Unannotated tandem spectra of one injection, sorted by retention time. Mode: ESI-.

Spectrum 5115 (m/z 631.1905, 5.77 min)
mz_array = [89.0225, 113.0230, 118.0507, 161.0352, 161.0512, 169.0257, 175.0392, 187.0431, 256.1048, 259.0930, 311.0895, 337.0885, 354.1108, 376.0867, 409.1049, 463.1307, 469.1252, 631.1914]
intensity_array = [2.9, 5.9, 5.9, 5.9, 11.7, 5.9, 2.9, 8.8, 2.9, 8.8, 2.9, 8.8, 5.9, 2.9, 2.9, 5.9, 2.9, 100.0]

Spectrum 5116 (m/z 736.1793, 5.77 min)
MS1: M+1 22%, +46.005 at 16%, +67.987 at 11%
mz_array = [161.0459, 259.0930, 261.0939, 268.0901, 354.1029, 512.1472, 595.1552, 596.1257, 617.0728, 617.1007, 617.1321, 631.1773, 631.1985, 736.1735]
intensity_array = [13.3, 13.3, 6.7, 6.7, 6.7, 6.7, 100.0, 20.0, 6.7, 6.7, 20.0, 26.6, 6.7, 13.3]

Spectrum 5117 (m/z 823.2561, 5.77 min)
mz_array = [118.0476, 259.0907, 328.0381, 400.1114, 400.1339, 541.1630, 542.1703, 595.1483, 682.1871, 682.2164, 682.2421, 704.1612, 704.1910, 704.2917, 726.1656, 823.2515]
intensity_array = [4.4, 100.0, 4.4, 4.4, 13.3, 28.3, 8.9, 22.2, 4.4, 13.3, 4.4, 4.4, 4.4, 4.4, 4.4, 8.9]

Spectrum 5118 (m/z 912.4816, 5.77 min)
mz_array = [118.0476, 259.0907, 400.1254, 541.1630, 595.1277, 595.1483, 704.1724, 793.1373, 868.1888, 869.4437, 909.5422, 909.5804, 912.4728]
intensity_array = [2.5, 16.9, 2.5, 2.5, 4.9, 2.5, 2.5, 2.5, 2.5, 2.5, 2.5, 2.5, 100.0]

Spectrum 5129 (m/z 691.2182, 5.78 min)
mz_array = [118.0476, 215.0608, 259.0907, 260.0913, 268.0924, 400.1198, 409.1219, 422.1068, 647.3238]
intensity_array = [3.9, 3.9, 100.0, 3.9, 7.7, 7.7, 3.9, 3.9, 3.9]

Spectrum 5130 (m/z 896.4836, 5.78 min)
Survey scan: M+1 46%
mz_array = [118.0507, 259.0907, 501.8237, 501.8930, 866.4548, 867.4644, 893.6531, 893.6783, 896.4781]
intensity_array = [1.1, 1.6, 0.5, 0.5, 0.5, 0.5, 1.1, 1.1, 100.0]

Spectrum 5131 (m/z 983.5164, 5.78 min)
mz_array = [726.1580, 896.4781, 897.4797, 897.4965, 897.5217, 923.1278, 980.3901, 980.4209, 983.5031]
intensity_array = [2.8, 79.4, 14.1, 5.6, 5.6, 2.8, 2.8, 2.8, 100.0]

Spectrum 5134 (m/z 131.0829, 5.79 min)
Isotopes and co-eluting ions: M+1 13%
mz_array = [41.0024]
intensity_array = [100.0]

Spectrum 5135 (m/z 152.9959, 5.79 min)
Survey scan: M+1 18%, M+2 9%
mz_array = [78.9544]
intensity_array = [100.0]

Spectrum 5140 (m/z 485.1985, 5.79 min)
mz_array = [71.0118, 113.0245, 118.0522, 131.0816, 161.0459, 173.0927, 174.0961, 245.0508]
intensity_array = [2.1, 4.6, 2.1, 3.6, 2.9, 100.0, 1.4, 2.1]

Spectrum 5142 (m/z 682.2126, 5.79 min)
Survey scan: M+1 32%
mz_array = [118.0491, 215.0588, 232.0694, 257.1222, 259.0862, 260.0846, 385.1798, 385.2019, 400.1283, 401.1295, 497.0820, 500.2135, 541.1664, 542.0755, 544.2368, 555.9857, 563.1320]
intensity_array = [7.4, 1.8, 1.8, 1.8, 100.0, 7.4, 1.8, 1.8, 9.2, 1.8, 1.8, 5.5, 5.5, 1.8, 3.7, 1.8, 1.8]

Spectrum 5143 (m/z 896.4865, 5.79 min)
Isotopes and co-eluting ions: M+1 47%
mz_array = [259.0907, 259.1088, 400.1311, 639.3335, 682.3266, 866.4591, 893.6658, 893.7036, 896.4824]
intensity_array = [6.8, 0.9, 0.9, 0.6, 0.6, 0.6, 0.9, 0.6, 100.0]

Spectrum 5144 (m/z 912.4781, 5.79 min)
mz_array = [259.0930, 693.0715, 717.1592, 866.4591, 869.4024, 882.4563, 896.3436, 896.4067, 896.4824, 897.3367, 897.4798, 897.5176, 897.5261, 909.6017, 912.4814]
intensity_array = [2.3, 1.2, 1.2, 1.2, 1.2, 1.2, 1.2, 2.2, 46.5, 1.2, 7.2, 4.6, 1.2, 1.2, 100.0]

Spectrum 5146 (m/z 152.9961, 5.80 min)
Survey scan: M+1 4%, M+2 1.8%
mz_array = [78.9619]
intensity_array = [100.0]

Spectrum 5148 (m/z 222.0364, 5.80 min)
mz_array = [43.0048, 59.0129, 74.0258, 80.9128, 118.0522, 120.9739]
intensity_array = [100.0, 100.0, 100.0, 100.0, 100.0, 100.0]

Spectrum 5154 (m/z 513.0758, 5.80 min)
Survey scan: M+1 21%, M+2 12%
mz_array = [74.0246, 78.9606, 118.0507, 152.9946, 171.0063, 201.0975, 231.0323, 245.0420, 246.0461, 290.0714, 469.2258, 471.2795, 513.0731]
intensity_array = [2.7, 4.0, 4.0, 6.7, 1.3, 1.3, 1.3, 100.0, 2.7, 2.7, 1.3, 1.3, 6.7]

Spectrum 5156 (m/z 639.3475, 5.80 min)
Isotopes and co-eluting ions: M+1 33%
mz_array = [134.0470, 245.0442, 259.0998, 260.0914, 328.0432, 369.1918, 414.2338, 414.2538, 460.0847, 471.2368, 522.2676, 595.1484, 596.1360, 637.3170, 637.3561, 639.3477]
intensity_array = [4.1, 1.2, 3.0, 0.6, 0.9, 1.2, 0.6, 1.2, 0.9, 0.6, 0.6, 5.6, 1.2, 0.6, 0.6, 100.0]

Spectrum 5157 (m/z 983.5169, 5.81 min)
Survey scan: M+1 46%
mz_array = [259.0817, 369.1702, 414.2253, 460.0817, 595.1381, 596.1292, 639.3442, 640.3394, 734.1467, 980.3990, 980.4254, 983.5209]
intensity_array = [2.5, 0.8, 1.7, 0.8, 4.2, 0.8, 39.7, 4.2, 0.8, 0.8, 0.8, 100.0]

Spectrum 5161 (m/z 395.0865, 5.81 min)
mz_array = [59.0140, 61.9899, 74.0270, 78.9593, 118.0445, 120.0529, 136.0489, 144.1139, 145.0601, 152.9981, 153.0676, 171.0044, 173.0963, 174.0997, 218.0881, 245.0441]
intensity_array = [11.3, 3.8, 7.5, 3.8, 3.8, 3.8, 3.8, 7.5, 3.8, 29.6, 3.8, 11.3, 3.8, 11.3, 3.8, 100.0]

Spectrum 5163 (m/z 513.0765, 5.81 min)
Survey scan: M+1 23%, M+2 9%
mz_array = [78.9568, 118.0491, 152.9963, 171.0044, 244.2968, 245.0397, 246.0526]
intensity_array = [2.2, 2.2, 11.3, 2.9, 1.4, 100.0, 1.4]

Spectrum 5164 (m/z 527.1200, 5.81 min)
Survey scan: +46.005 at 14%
mz_array = [74.0222, 78.9581, 118.0537, 152.9894, 152.9981, 171.0081, 171.0724, 215.0546, 215.0978, 245.0397, 246.0547, 259.0906, 386.0847, 387.0848, 483.2973, 497.1883, 513.0760, 513.3179]
intensity_array = [1.1, 3.3, 6.3, 3.3, 5.5, 1.1, 1.1, 1.1, 1.1, 100.0, 2.2, 14.7, 26.4, 2.2, 1.1, 1.1, 2.2, 1.1]

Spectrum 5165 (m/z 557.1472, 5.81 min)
mz_array = [78.9631, 118.0491, 152.9963, 171.0025, 215.0649, 244.2814, 245.0397, 246.0415, 259.0838, 372.0834, 386.0736, 438.2044]
intensity_array = [1.8, 2.7, 3.6, 1.8, 1.8, 2.7, 100.0, 2.7, 4.5, 1.8, 2.7, 1.8]

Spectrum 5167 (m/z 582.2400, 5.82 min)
mz_array = [221.0843, 245.0397, 245.0595, 259.0883, 260.0958, 301.0721, 302.0848, 318.1176, 323.0309, 335.1408, 343.1313, 418.1781, 462.1815, 462.2057, 538.1859, 538.2087, 572.1102, 582.2340]
intensity_array = [7.3, 21.8, 7.3, 14.6, 7.3, 7.3, 7.3, 7.3, 7.3, 14.6, 7.3, 36.4, 21.8, 21.8, 14.6, 21.8, 14.6, 100.0]

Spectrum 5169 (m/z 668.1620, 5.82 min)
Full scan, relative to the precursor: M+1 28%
mz_array = [118.0521, 245.0463, 259.0929, 260.0754, 260.0935, 293.0921, 386.0819, 457.0574, 530.2162, 574.2127, 574.2329, 574.2666, 588.2541, 618.2669, 619.2841, 619.3015]
intensity_array = [12.6, 84.7, 54.3, 6.3, 6.3, 6.3, 100.0, 12.6, 6.3, 6.3, 6.3, 6.3, 6.3, 31.4, 6.3, 6.3]

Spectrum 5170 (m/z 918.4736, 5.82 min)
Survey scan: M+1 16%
mz_array = [245.0441, 259.0951, 386.0847, 618.2914, 661.3160, 661.3412, 668.3156, 821.1600, 888.3806, 888.4601, 889.4489, 900.3905, 900.4453, 900.4832, 915.5567]
intensity_array = [18.8, 18.8, 37.6, 28.2, 9.4, 9.4, 9.4, 9.4, 9.4, 100.0, 37.6, 9.4, 18.8, 18.8, 9.4]

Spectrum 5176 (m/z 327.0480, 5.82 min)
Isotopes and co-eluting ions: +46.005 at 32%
mz_array = [59.0118, 78.9593, 80.9659, 118.0506, 119.0435, 148.0112, 152.9963, 171.0044, 185.0784, 207.0468, 245.0463]
intensity_array = [4.6, 18.3, 22.8, 4.6, 4.6, 9.1, 73.2, 60.6, 4.6, 58.5, 100.0]

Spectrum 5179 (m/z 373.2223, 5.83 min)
mz_array = [59.0107, 61.9866, 74.0270, 78.9581, 110.0418, 118.0491, 127.0873, 152.9946, 171.0687, 171.9925, 179.0438, 198.0978, 215.0710, 215.1040, 245.0419, 259.1019, 326.1904, 343.2173]
intensity_array = [12.0, 70.5, 36.1, 12.0, 12.0, 100.0, 12.0, 24.1, 24.1, 12.0, 12.0, 12.0, 12.0, 24.1, 24.1, 24.1, 36.1, 36.1]

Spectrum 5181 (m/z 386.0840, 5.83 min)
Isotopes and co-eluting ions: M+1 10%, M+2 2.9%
mz_array = [78.9581, 152.9946, 171.0044, 245.0419]
intensity_array = [6.5, 38.6, 15.6, 100.0]

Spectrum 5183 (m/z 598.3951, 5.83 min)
mz_array = [118.0521, 152.9981, 175.9978, 213.0153, 245.0463, 259.0838, 294.0238, 314.2249, 316.0059, 457.0454, 458.0523, 568.3120, 580.3098]
intensity_array = [50.0, 25.0, 25.0, 25.0, 100.0, 50.0, 25.0, 25.0, 25.0, 25.0, 25.0, 25.0, 25.0]

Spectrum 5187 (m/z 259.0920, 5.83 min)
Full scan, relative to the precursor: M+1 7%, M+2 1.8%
mz_array = [74.0245, 118.0505, 140.0340]
intensity_array = [100.0, 85.0, 2.3]

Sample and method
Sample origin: Homo sapiens
MS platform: ABI Sciex 6600 TripleTOF
Study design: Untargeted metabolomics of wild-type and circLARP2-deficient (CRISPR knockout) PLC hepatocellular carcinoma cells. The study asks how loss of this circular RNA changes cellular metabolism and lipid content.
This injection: genotype: circLARP2 knockout; strain: PLC/PRF/5 (PLC) hepatocellular carcinoma cell line; material: Cultured cells; chromatography: HILIC; ACQUITY UPLC BEH Amide (100 x 2.1mm,1.7um)
Data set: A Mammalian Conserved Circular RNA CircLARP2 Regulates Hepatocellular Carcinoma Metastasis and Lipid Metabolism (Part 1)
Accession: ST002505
